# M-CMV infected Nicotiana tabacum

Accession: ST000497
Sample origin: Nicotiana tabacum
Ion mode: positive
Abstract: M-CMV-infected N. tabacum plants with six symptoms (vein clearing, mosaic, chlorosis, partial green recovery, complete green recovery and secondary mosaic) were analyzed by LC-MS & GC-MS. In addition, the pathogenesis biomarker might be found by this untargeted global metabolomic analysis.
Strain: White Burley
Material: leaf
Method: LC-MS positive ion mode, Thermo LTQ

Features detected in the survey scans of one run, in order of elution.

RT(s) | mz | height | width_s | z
166 | 537.3 | 1.3e4 | 4 | -
166 | 415.3 | 1.3e4 | 5 | -
166 | 504.8 | 1.3e4 | 3 | -
166 | 900.6 | 1.0e4 | 3 | -
166 | 849.7 | 6.0e4 | 2 | 1
166 | 480.0 | 5.8e4 | 2 | 1
166 | 510.1 | 3.5e4 | 2 | 1
166 | 340.4 | 2.3e4 | 2 | -
166 | 274.9 | 2.1e4 | 2 | -
166 | 351.0 | 2.0e4 | 4 | -
166 | 284.0 | 1.9e4 | 4 | -
166 | 327.4 | 1.8e4 | 3 | -
166 | 339.4 | 1.7e4 | 2 | -
166 | 439.4 | 1.5e4 | 3 | -
166 | 233.0 | 1.3e4 | 3 | -
166 | 385.4 | 1.3e4 | 3 | -
166 | 380.0 | 1.1e4 | 2 | -
166 | 362.2 | 1.1e4 | 4 | -
167 | 288.3 | 3.6e4 | 3 | -
167 | 654.0 | 2.8e4 | 2 | -
167 | 486.1 | 2.0e4 | 3 | -
167 | 855.9 | 2.0e4 | 3 | -
167 | 259.9 | 1.8e4 | 3 | -
167 | 489.4 | 1.5e4 | 5 | -
167 | 386.2 | 1.3e4 | 3 | -
167 | 673.1 | 1.3e4 | 2 | -
167 | 598.2 | 1.3e4 | 2 | 1
167 | 425.4 | 1.3e4 | 4 | -
167 | 562.2 | 1.2e4 | 3 | -
167 | 596.1 | 1.9e4 | 2 | -
167 | 589.8 | 1.5e4 | 2 | -
167 | 435.5 | 1.2e4 | 2 | -
168 | 578.4 | 1.8e4 | 7 | -
168 | 287.1 | 5.5e4 | 3 | -
168 | 236.2 | 3.5e4 | 3 | -
168 | 194.1 | 3.0e4 | 4 | -
168 | 309.3 | 1.6e4 | 8 | -
168 | 132.1 | 1.5e4 | 26 | -
168 | 464.0 | 1.3e4 | 4 | -
168 | 310.2 | 1.2e4 | 4 | -
168 | 292.3 | 1.0e4 | 11 | -
169 | 429.4 | 1.6e4 | 6 | -
169 | 496.3 | 1.3e4 | 3 | -
169 | 617.5 | 1.1e4 | 2 | -
169 | 522.4 | 1.1e4 | 3 | -
169 | 358.3 | 3.7e4 | 2 | -
169 | 301.3 | 3.1e4 | 12 | -
169 | 245.2 | 2.3e4 | 2 | -
169 | 353.1 | 2.1e4 | 2 | -
169 | 291.1 | 1.8e4 | 2 | -
169 | 374.3 | 1.6e4 | 3 | -
169 | 193.2 | 1.2e4 | 6 | -
169 | 411.4 | 4.7e4 | 2 | 1
169 | 406.2 | 4.5e4 | 6 | -
169 | 328.3 | 2.7e4 | 2 | -
169 | 174.1 | 2.2e4 | 4 | -
169 | 424.3 | 1.6e4 | 2 | -
169 | 423.3 | 1.3e4 | 7 | -
169 | 329.2 | 1.1e4 | 6 | -
169 | 141.1 | 1.0e4 | 6 | -
170 | 375.3 | 5.5e4 | 2 | 1
170 | 437.3 | 2.9e4 | 4 | -
170 | 175.1 | 1.5e4 | 3 | -
170 | 176.1 | 1.3e4 | 12 | -
170 | 405.5 | 1.3e4 | 3 | -
170 | 266.1 | 5.4e4 | 2 | -
170 | 401.2 | 3.3e4 | 3 | -
170 | 296.0 | 1.8e4 | 8 | -
170 | 271.2 | 1.6e4 | 6 | -
170 | 455.2 | 1.3e4 | 2 | -
170 | 452.1 | 1.3e4 | 4 | -
170 | 80.2 | 1.2e4 | 7 | -
170 | 335.3 | 1.2e4 | 3 | -
170 | 379.0 | 1.2e4 | 2 | -
171 | 340.4 | 5.2e4 | 2 | 1
171 | 339.4 | 3.6e4 | 2 | -
171 | 398.2 | 3.6e4 | 2 | 1
171 | 522.0 | 1.9e4 | 6 | -
171 | 403.3 | 1.9e4 | 2 | -
171 | 289.5 | 1.7e4 | 5 | -
171 | 257.2 | 6.3e4 | 2 | -
171 | 473.4 | 1.7e4 | 2 | -
172 | 303.5 | 2.1e4 | 7 | -
172 | 579.1 | 1.3e4 | 6 | -
172 | 219.2 | 5.6e4 | 2 | 1
172 | 210.1 | 1.9e4 | 12 | -
172 | 260.1 | 1.4e4 | 2 | -
172 | 471.3 | 1.3e4 | 3 | -
172 | 782.4 | 1.3e4 | 8 | -
172 | 298.2 | 1.2e4 | 3 | -
172 | 416.4 | 3.3e4 | 2 | 1
172 | 297.2 | 1.6e4 | 8 | -
172 | 284.2 | 1.3e4 | 3 | -
172 | 367.4 | 1.1e4 | 4 | -
173 | 392.1 | 2.7e4 | 3 | -
173 | 563.0 | 2.1e4 | 3 | 1
173 | 356.2 | 1.3e4 | 3 | -
173 | 438.3 | 1.2e4 | 6 | -
173 | 361.2 | 1.1e4 | 2 | -
173 | 273.5 | 1.1e4 | 2 | -
174 | 195.2 | 3.4e4 | 12 | -
174 | 178.1 | 2.9e4 | 3 | -
174 | 286.3 | 2.4e4 | 2 | -
174 | 209.2 | 2.3e4 | 4 | -
174 | 373.3 | 1.5e4 | 3 | -
174 | 395.4 | 1.3e4 | 5 | -
174 | 368.2 | 1.1e4 | 4 | -
174 | 249.2 | 1.0e4 | 13 | -
174 | 227.1 | 2.0e4 | 2 | -
174 | 809.7 | 1.9e4 | 2 | -
174 | 523.1 | 1.4e4 | 3 | 1
174 | 705.5 | 6.2e4 | 2 | 1
174 | 326.2 | 3.2e4 | 2 | -
174 | 331.3 | 2.2e4 | 2 | -
174 | 402.3 | 1.7e4 | 1 | -
174 | 380.1 | 1.6e4 | 2 | -
174 | 230.1 | 1.3e4 | 3 | -
174 | 379.3 | 1.0e4 | 4 | -
175 | 506.2 | 3.7e4 | 2 | -
175 | 522.4 | 1.2e4 | 4 | -
175 | 440.3 | 2.7e4 | 2 | -
175 | 276.1 | 1.8e4 | 3 | -
176 | 423.2 | 3.4e4 | 3 | 1
176 | 240.2 | 1.6e4 | 3 | -
176 | 413.5 | 1.3e4 | 6 | -
176 | 239.2 | 1.3e4 | 11 | -
176 | 445.3 | 3.8e4 | 3 | 1
176 | 215.1 | 1.7e4 | 3 | -
177 | 336.5 | 1.3e4 | 3 | -
177 | 360.2 | 3.7e4 | 2 | -
177 | 404.3 | 2.2e4 | 4 | 1
177 | 359.3 | 1.9e4 | 3 | -
178 | 124.0 | 4.9e4 | 26 | -
178 | 758.5 | 4.3e4 | 3 | 1
178 | 212.2 | 2.0e4 | 7 | -
178 | 404.1 | 1.8e4 | 3 | 1
178 | 157.1 | 1.5e4 | 26 | -
178 | 251.2 | 1.5e4 | 2 | -
178 | 536.2 | 1.3e4 | 14 | -
178 | 399.3 | 5.3e4 | 2 | -
178 | 214.2 | 5.1e4 | 2 | -
178 | 216.2 | 3.1e4 | 2 | -
178 | 303.5 | 2.5e4 | 6 | -
178 | 463.0 | 1.4e4 | 5 | -
178 | 125.1 | 1.1e4 | 12 | -
178 | 521.6 | 3.7e4 | 3 | -
178 | 488.2 | 3.5e4 | 3 | -
178 | 580.5 | 1.8e4 | 4 | -
178 | 328.2 | 1.5e4 | 3 | -
178 | 576.0 | 1.2e4 | 2 | -
178 | 461.4 | 1.2e4 | 2 | -
178 | 82.3 | 1.1e4 | 3 | -
178 | 672.8 | 1.0e4 | 10 | -
179 | 521.9 | 5.1e4 | 3 | -
179 | 317.1 | 4.5e4 | 3 | -
179 | 523.9 | 3.5e4 | 2 | 1
179 | 283.3 | 2.4e4 | 2 | -
179 | 277.3 | 2.4e4 | 2 | -
179 | 276.2 | 2.2e4 | 3 | -
179 | 612.3 | 1.6e4 | 2 | -
179 | 652.1 | 1.4e4 | 2 | -
179 | 426.2 | 1.3e4 | 3 | -
179 | 630.2 | 1.3e4 | 3 | -
179 | 627.1 | 1.2e4 | 1 | 1
179 | 590.9 | 1.1e4 | 2 | -
179 | 616.9 | 1.1e4 | 3 | -
179 | 511.1 | 1.1e4 | 6 | -
179 | 634.9 | 1.0e4 | 3 | -
179 | 374.3 | 6.0e4 | 2 | -
179 | 486.2 | 2.7e4 | 4 | -
179 | 375.2 | 2.6e4 | 4 | -
179 | 330.0 | 2.2e4 | 2 | -
179 | 319.0 | 2.1e4 | 2 | 1
179 | 275.3 | 2.0e4 | 2 | -
179 | 788.0 | 1.7e4 | 1 | 1
179 | 381.4 | 1.6e4 | 2 | -
179 | 575.3 | 1.6e4 | 3 | -
179 | 343.3 | 1.4e4 | 4 | -
179 | 602.3 | 1.2e4 | 2 | -
180 | 238.3 | 2.7e4 | 2 | -
180 | 315.3 | 2.4e4 | 2 | -
180 | 510.4 | 1.7e4 | 3 | -
180 | 595.2 | 1.6e4 | 2 | -
180 | 633.9 | 1.3e4 | 3 | -
180 | 462.3 | 1.3e4 | 13 | -
180 | 574.0 | 1.2e4 | 5 | -
180 | 572.3 | 1.1e4 | 4 | -
180 | 508.4 | 1.1e4 | 4 | -
180 | 732.1 | 1.0e4 | 1 | -
180 | 231.2 | 4.9e4 | 2 | -
180 | 389.3 | 3.3e4 | 2 | -
180 | 369.2 | 2.2e4 | 3 | -
180 | 325.3 | 1.8e4 | 2 | -
180 | 370.5 | 1.6e4 | 3 | -
180 | 473.3 | 1.5e4 | 2 | -
180 | 232.3 | 1.4e4 | 6 | -
180 | 725.0 | 1.3e4 | 3 | -
180 | 310.2 | 1.2e4 | 5 | -
180 | 452.1 | 1.1e4 | 4 | -
181 | 166.1 | 4.9e4 | 3 | -
181 | 346.2 | 4.4e4 | 2 | -
181 | 351.3 | 1.5e4 | 2 | -
181 | 387.1 | 5.7e4 | 2 | 1
181 | 409.3 | 5.3e4 | 2 | 1
181 | 188.1 | 3.9e4 | 2 | -
181 | 464.1 | 2.3e4 | 2 | -
181 | 207.2 | 1.9e4 | 3 | -
181 | 262.8 | 1.8e4 | 3 | -
181 | 469.4 | 1.6e4 | 2 | 1
182 | 559.4 | 2.6e4 | 2 | 1
182 | 415.3 | 2.0e4 | 3 | -
182 | 431.5 | 1.3e4 | 4 | -
182 | 564.5 | 1.1e4 | 5 | -
182 | 519.2 | 5.2e4 | 2 | 1
182 | 443.5 | 3.4e4 | 2 | 1
182 | 142.1 | 3.2e4 | 2 | -
182 | 414.2 | 2.7e4 | 2 | -
182 | 454.4 | 2.6e4 | 2 | -
182 | 213.1 | 2.5e4 | 2 | -
182 | 554.1 | 1.2e4 | 1 | 1
182 | 260.1 | 1.2e4 | 7 | -
182 | 308.4 | 1.1e4 | 3 | -
183 | 405.6 | 3.6e4 | 2 | -
183 | 509.3 | 1.8e4 | 2 | -
183 | 252.2 | 1.4e4 | 2 | -
183 | 307.3 | 1.2e4 | 2 | -
183 | 321.2 | 1.1e4 | 3 | -
183 | 209.2 | 4.0e4 | 2 | -
183 | 496.4 | 3.0e4 | 2 | -
183 | 497.4 | 1.9e4 | 2 | 1
183 | 225.1 | 1.5e4 | 5 | -
183 | 191.1 | 1.1e4 | 13 | -
183 | 227.1 | 1.1e4 | 11 | -
184 | 487.2 | 1.2e4 | 12 | -
184 | 332.2 | 1.1e4 | 5 | -
184 | 668.7 | 1.3e4 | 5 | -
185 | 138.0 | 5.1e4 | 2 | -
185 | 179.4 | 2.1e4 | 11 | -
185 | 768.3 | 1.9e4 | 2 | -
185 | 736.1 | 1.4e4 | 5 | 1
185 | 505.4 | 1.3e4 | 7 | -
185 | 375.3 | 5.0e4 | 2 | -
185 | 145.0 | 3.0e4 | 4 | -
185 | 85.0 | 2.0e4 | 27 | -
185 | 429.4 | 1.1e4 | 5 | -
185 | 177.1 | 1.1e4 | 13 | -
186 | 401.1 | 3.6e4 | 7 | -
186 | 477.2 | 1.1e4 | 6 | -
187 | 596.4 | 6.0e4 | 3 | 1
187 | 438.4 | 1.2e4 | 7 | -
187 | 266.1 | 5.3e4 | 2 | -
187 | 437.4 | 2.4e4 | 2 | -
188 | 346.3 | 2.9e4 | 2 | -
189 | 418.3 | 1.7e4 | 3 | -
189 | 222.1 | 1.1e4 | 7 | -
189 | 462.2 | 1.0e4 | 5 | -
190 | 559.4 | 5.4e4 | 2 | 1
190 | 391.2 | 4.9e4 | 5 | -
190 | 536.5 | 3.2e4 | 3 | -
190 | 257.2 | 2.1e4 | 2 | -
190 | 356.1 | 1.7e4 | 3 | -
190 | 390.1 | 1.5e4 | 3 | -
190 | 388.3 | 1.4e4 | 4 | -
190 | 389.3 | 1.2e4 | 3 | -
190 | 293.2 | 1.2e4 | 2 | -
190 | 105.9 | 5.3e4 | 40 | -
190 | 340.3 | 2.5e4 | 2 | -
190 | 345.4 | 1.9e4 | 3 | -
190 | 122.1 | 1.6e4 | 27 | -
190 | 267.2 | 1.5e4 | 2 | -
190 | 432.3 | 1.4e4 | 2 | -
190 | 412.2 | 1.3e4 | 2 | -
190 | 260.2 | 1.2e4 | 3 | -
190 | 335.3 | 1.2e4 | 2 | -
190 | 309.7 | 1.2e4 | 3 | -
190 | 332.2 | 1.1e4 | 3 | -
190 | 192.1 | 1.2e4 | 13 | -
190 | 324.3 | 1.2e4 | 11 | -
190 | 523.5 | 1.1e4 | 4 | -
191 | 371.3 | 4.4e4 | 2 | 1
191 | 366.2 | 2.3e4 | 2 | 1
191 | 354.3 | 1.4e4 | 2 | -
191 | 405.3 | 4.5e4 | 2 | -
191 | 299.3 | 2.5e4 | 2 | -
191 | 313.2 | 1.1e4 | 4 | -
192 | 554.2 | 5.4e4 | 2 | 1
192 | 685.7 | 2.4e4 | 2 | 1
192 | 295.4 | 1.6e4 | 10 | -
192 | 302.3 | 1.5e4 | 11 | -
192 | 379.3 | 1.3e4 | 3 | -
192 | 533.2 | 1.3e4 | 2 | 1
192 | 300.3 | 1.1e4 | 6 | -
192 | 272.2 | 4.3e4 | 2 | 1
192 | 710.6 | 1.3e4 | 3 | -
192 | 686.5 | 1.2e4 | 3 | -
192 | 610.2 | 1.0e4 | 6 | -
193 | 262.1 | 1.6e4 | 4 | -
193 | 517.3 | 1.5e4 | 6 | -
193 | 999.7 | 2.9e4 | 3 | -
193 | 348.2 | 2.7e4 | 2 | -
193 | 347.4 | 2.1e4 | 2 | -
193 | 577.7 | 1.7e4 | 3 | -
193 | 726.5 | 1.5e4 | 3 | 1
193 | 255.2 | 1.5e4 | 6 | -
193 | 945.5 | 1.5e4 | 5 | 1
193 | 512.2 | 1.3e4 | 2 | -
193 | 139.1 | 6.3e4 | 2 | -
193 | 630.8 | 3.1e4 | 3 | 1
193 | 275.3 | 1.7e4 | 2 | -
193 | 511.3 | 1.6e4 | 2 | 1
193 | 596.5 | 1.6e4 | 3 | -
193 | 472.3 | 1.3e4 | 2 | -
193 | 359.3 | 1.2e4 | 2 | -
193 | 418.3 | 1.1e4 | 6 | -
194 | 450.0 | 3.6e4 | 2 | 1
194 | 540.2 | 2.7e4 | 2 | -
194 | 434.3 | 2.6e4 | 3 | 1
194 | 346.3 | 1.3e4 | 4 | -
194 | 298.2 | 1.2e4 | 4 | -
194 | 638.0 | 1.2e4 | 3 | -
194 | 545.5 | 1.1e4 | 1 | -
194 | 508.8 | 2.2e4 | 3 | -
194 | 439.4 | 1.5e4 | 4 | -
194 | 855.4 | 1.4e4 | 2 | 1
195 | 195.2 | 3.9e4 | 6 | -
195 | 700.3 | 1.7e4 | 2 | -
195 | 397.0 | 2.3e4 | 2 | -
195 | 296.2 | 2.2e4 | 3 | -
195 | 179.3 | 1.6e4 | 2 | -
195 | 214.1 | 1.5e4 | 2 | -
195 | 524.5 | 1.2e4 | 2 | -
195 | 297.4 | 1.2e4 | 3 | -
195 | 390.5 | 1.1e4 | 5 | -
196 | 295.4 | 3.6e4 | 2 | -
196 | 516.5 | 2.8e4 | 5 | -
196 | 500.2 | 1.6e4 | 5 | 1
196 | 497.5 | 1.3e4 | 3 | -
196 | 535.9 | 1.2e4 | 7 | -
196 | 518.3 | 1.2e4 | 6 | -
196 | 484.9 | 1.0e4 | 3 | -
196 | 423.3 | 4.2e4 | 4 | 1
196 | 492.2 | 2.4e4 | 2 | -
196 | 231.2 | 1.9e4 | 2 | -
196 | 293.2 | 1.3e4 | 3 | -
196 | 365.3 | 1.1e4 | 2 | -
196 | 491.6 | 1.1e4 | 2 | -
196 | 269.2 | 1.1e4 | 12 | -
196 | 226.2 | 2.3e4 | 6 | -
196 | 194.1 | 2.0e4 | 12 | -
196 | 493.4 | 1.5e4 | 2 | 1
197 | 540.3 | 4.0e4 | 2 | 1
197 | 481.3 | 1.9e4 | 2 | 1
197 | 503.3 | 1.3e4 | 4 | -
197 | 525.3 | 1.2e4 | 5 | -
197 | 526.5 | 1.2e4 | 4 | -
197 | 240.1 | 3.4e4 | 3 | -
197 | 462.2 | 2.1e4 | 7 | -
197 | 545.4 | 1.2e4 | 2 | 1
198 | 268.2 | 4.1e4 | 3 | -
198 | 404.2 | 2.8e4 | 1 | -
198 | 438.1 | 2.1e4 | 3 | -
198 | 463.4 | 1.8e4 | 3 | -
198 | 341.2 | 1.3e4 | 2 | -
198 | 262.3 | 1.2e4 | 2 | -
198 | 460.9 | 1.0e4 | 3 | -
198 | 219.0 | 4.2e4 | 3 | -
198 | 458.7 | 2.6e4 | 2 | 1
198 | 273.2 | 1.8e4 | 3 | -
198 | 250.3 | 1.3e4 | 3 | -
199 | 225.1 | 5.8e4 | 2 | -
199 | 309.3 | 1.4e4 | 19 | -
199 | 374.2 | 6.1e4 | 2 | -
199 | 247.2 | 1.8e4 | 2 | -
199 | 104.0 | 1.7e4 | 113 | -
200 | 343.2 | 6.3e4 | 2 | -
200 | 338.1 | 1.7e4 | 4 | -
200 | 254.2 | 1.4e4 | 4 | -
200 | 294.3 | 1.3e4 | 3 | -
200 | 406.3 | 1.2e4 | 3 | -
201 | 302.2 | 6.3e4 | 2 | -
201 | 307.3 | 2.9e4 | 3 | 1
201 | 710.4 | 2.1e4 | 2 | 1
201 | 86.3 | 1.7e4 | 5 | -
201 | 94.1 | 1.6e4 | 49 | -
201 | 364.3 | 1.4e4 | 3 | -
201 | 686.6 | 1.2e4 | 5 | -
201 | 726.6 | 2.0e4 | 2 | 1
201 | 255.3 | 1.6e4 | 3 | -
201 | 687.7 | 1.3e4 | 3 | -
201 | 837.2 | 1.2e4 | 4 | -
202 | 429.5 | 2.0e4 | 3 | -
202 | 430.5 | 1.6e4 | 5 | -
202 | 703.5 | 1.2e4 | 4 | -
202 | 315.3 | 1.2e4 | 2 | -
202 | 685.7 | 2.7e4 | 3 | -
202 | 215.2 | 2.6e4 | 2 | -
202 | 427.5 | 2.4e4 | 4 | -
202 | 520.3 | 1.3e4 | 4 | 1
202 | 647.5 | 1.2e4 | 4 | 1
203 | 837.8 | 5.4e4 | 4 | 1
